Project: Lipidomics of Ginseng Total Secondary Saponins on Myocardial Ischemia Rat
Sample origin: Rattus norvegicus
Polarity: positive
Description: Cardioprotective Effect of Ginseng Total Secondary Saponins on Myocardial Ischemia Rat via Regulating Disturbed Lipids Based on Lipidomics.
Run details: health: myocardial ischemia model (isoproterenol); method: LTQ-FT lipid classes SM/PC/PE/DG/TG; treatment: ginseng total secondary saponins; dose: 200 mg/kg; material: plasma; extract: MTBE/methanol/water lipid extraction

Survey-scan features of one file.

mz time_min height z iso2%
696.538 3.29 1.0e5 1 7
701.494 3.29 6.2e4 1 10
679.512 3.29 5.9e4 1 7
724.570 3.29 1.9e4 1 -
814.577 3.39 5.1e4 1 -
809.622 3.39 4.6e4 1 -
792.595 3.39 2.4e4 1 -
837.654 3.39 1.5e4 1 -
453.344 3.49 2.3e4 - -
1027.547 3.56 1.8e4 1 -
415.169 3.88 2.3e4 1 -
483.343 4.18 2.9e4 - -
702.496 4.23 1.3e4 - -
426.321 4.45 6.7e4 - -
467.348 4.92 1.7e4 - -
483.343 4.95 5.0e4 - -
424.306 5.02 1.8e4 - -
426.321 5.65 6.8e5 1 3
834.609 5.65 1.7e5 1 15
431.277 5.65 3.3e4 - -
839.564 5.65 3.1e4 - -
432.238 5.97 2.8e4 - -
616.176 6.25 1.5e4 - -
676.234 6.27 1.5e4 - -
594.160 6.36 1.1e5 1 -
410.327 6.83 2.0e4 1 -
468.309 6.93 1.2e5 1 -
542.324 7.06 4.9e4 1 -
702.497 7.06 2.4e4 - -
701.493 7.12 6.1e4 - -
518.324 7.14 6.1e4 1 -
478.322 7.20 2.9e4 1 -
494.324 7.27 3.8e5 1 3
516.306 7.27 3.3e4 - -
638.330 7.30 3.6e4 1 -
696.538 7.31 4.3e4 - -
814.577 7.31 4.2e4 1 -
809.622 7.31 2.9e4 - -
792.596 7.33 1.4e4 - -
574.338 7.42 7.1e4 - -
579.293 7.42 5.0e4 1 -
479.410 7.44 2.9e4 - -
482.324 7.48 3.0e5 1 -
544.315 7.48 1.8e4 - -
520.326 7.51 5.3e4 - -
697.542 7.51 2.5e4 - -
590.321 7.54 4.3e4 - -
568.340 7.56 9.7e5 1 5
520.351 7.56 2.2e4 - -
542.322 7.57 1.3e5 1 84
520.340 7.59 4.5e6 1 -
544.356 7.60 3.8e4 - -
520.332 7.62 1.2e5 1 -
520.364 7.62 4.3e4 - -
544.340 7.63 5.9e6 1 4
1063.674 7.63 3.5e5 1 20
1039.673 7.63 2.6e5 1 -
1087.674 7.63 2.1e5 1 -
520.326 7.63 1.6e5 1 -
522.347 7.63 1.3e5 - -
520.315 7.63 5.0e4 - -
520.357 7.63 4.0e4 - -
520.309 7.63 3.5e4 - -
520.383 7.65 3.0e4 - -
520.318 7.65 3.0e4 - -
566.322 7.66 1.6e5 - -
544.316 7.66 4.5e4 - -
478.293 7.69 5.2e4 - -
502.293 7.71 6.4e4 - -
696.538 7.71 3.5e4 - -
1015.674 7.77 2.9e4 - -
498.347 7.78 1.0e5 - -
496.327 7.81 1.1e5 - -
477.394 7.81 5.6e4 - -
809.621 7.81 4.1e4 - -
496.350 7.81 3.9e4 - -
496.366 7.81 2.4e4 - -
496.303 7.81 2.3e4 - -
570.355 7.86 9.9e4 - -
499.347 7.90 3.2e4 - -
518.322 7.96 2.3e5 - -
1013.655 7.96 7.6e4 - -
992.628 7.98 6.4e4 - -
496.339 7.99 1.5e7 1 2
991.672 8.02 3.2e6 1 17
496.328 8.02 2.7e5 1 -
496.314 8.02 9.8e4 - -
496.350 8.02 9.7e4 1 -
496.308 8.02 7.3e4 - -
495.836 8.02 6.3e4 - -
519.325 8.02 6.0e4 - -
496.302 8.02 5.7e4 - -
496.394 8.02 5.5e4 - -
497.324 8.04 6.4e4 - -
496.398 8.04 6.0e4 - -
497.379 8.05 4.5e4 - -
1017.688 8.11 4.7e4 - -
454.293 8.13 1.2e5 - -
546.356 8.13 9.9e4 - -
1018.693 8.16 2.8e4 - -
701.493 8.19 2.1e4 - -
810.625 8.22 2.5e4 - -
420.259 8.23 2.8e4 - -
524.362 8.25 1.0e5 1 -
426.358 8.25 7.2e4 - -
522.390 8.25 1.8e4 - -
522.367 8.26 1.9e4 - -
522.386 8.26 1.9e4 - -
522.342 8.28 8.7e4 1 -
522.304 8.28 1.8e4 - -
522.296 8.28 1.8e4 - -
522.314 8.28 1.4e4 - -
522.355 8.31 3.7e6 1 3
544.337 8.31 1.6e5 1 -
1043.704 8.31 1.4e5 1 -
482.361 8.37 3.3e5 1 -
480.345 8.41 1.2e5 - -
572.371 8.41 6.6e4 - -
480.309 8.41 2.9e4 - -
420.259 8.43 1.9e5 1 -
403.233 8.43 1.4e5 - -
827.440 8.43 1.1e5 1 -
425.215 8.43 6.3e4 - -
822.483 8.43 4.2e4 - -
448.290 8.44 4.7e4 - -
425.215 8.54 3.7e4 - -
510.355 8.55 6.4e5 1 2
532.337 8.55 4.1e4 - -
548.371 8.57 1.3e5 1 -
815.581 8.61 2.3e4 1 -
508.376 8.64 2.9e5 1 3
530.358 8.64 1.6e4 - -
506.361 8.64 1.5e4 - -
701.493 8.66 5.6e4 1 -
814.577 8.66 4.5e4 - -
618.361 8.66 3.4e4 - -
696.538 8.80 6.8e4 - -
809.622 8.80 4.3e4 1 -
792.595 8.80 2.3e4 - -
524.357 8.85 8.8e4 1 -
525.391 8.85 1.7e4 - -
524.311 8.85 1.4e4 - -
524.290 8.86 1.5e4 - -
524.394 8.88 3.6e4 1 -
536.371 8.91 3.4e4 - -
482.324 8.95 3.9e4 - -
697.541 8.95 2.1e4 - -
679.511 8.97 3.0e4 - -
524.356 9.00 1.4e5 - -
524.476 9.01 2.9e4 - -
547.356 9.04 7.8e4 - -
524.355 9.06 2.7e5 - -
524.230 9.06 4.1e4 - -
524.371 9.10 3.2e7 1 3
1047.736 9.10 3.1e6 1 17
525.360 9.10 1.2e5 - -
1005.690 9.16 8.1e4 - -
546.353 9.18 3.2e5 1 -
482.324 9.18 2.5e5 - -
550.387 9.25 4.0e5 1 -
572.369 9.27 3.2e4 - -
510.392 9.42 9.3e4 1 -
508.376 9.45 3.8e4 1 -
532.374 9.45 2.4e4 - -
496.340 9.45 1.3e4 - -
560.369 9.47 4.0e4 1 -
403.233 9.47 3.2e4 - -
517.371 9.48 2.1e4 - -
471.270 9.56 1.5e4 - -
538.387 9.58 3.0e5 1 -
466.329 9.58 2.2e4 - -
480.157 9.59 1.8e4 - -
448.290 9.61 1.4e4 - -
420.259 9.73 3.9e4 - -
702.497 9.75 5.5e4 - -
560.369 9.75 1.9e4 - -
814.577 9.76 1.1e5 1 11
546.353 9.76 5.9e4 1 -
927.662 9.76 1.9e4 1 -
518.322 9.76 1.8e4 - -
574.384 9.79 1.5e4 - -
471.270 9.87 1.4e4 - -
425.215 9.97 2.7e4 - -
448.291 9.97 1.8e4 - -
654.331 10.00 1.1e5 1 -
705.342 10.00 3.5e4 1 -
815.337 10.01 3.5e4 - -
817.334 10.01 2.4e4 - -
552.402 10.03 1.4e5 1 -
439.133 10.03 2.9e4 - -
507.171 10.03 1.4e4 - -
680.515 10.14 1.8e4 - -
696.538 10.15 9.4e4 - -
810.625 10.15 3.3e4 - -
403.233 10.15 3.2e4 - -
600.400 10.15 2.1e4 - -
578.418 10.17 1.7e5 1 -
524.371 10.17 1.1e5 1 -
496.340 10.18 3.1e4 - -
679.511 10.28 4.9e4 - -
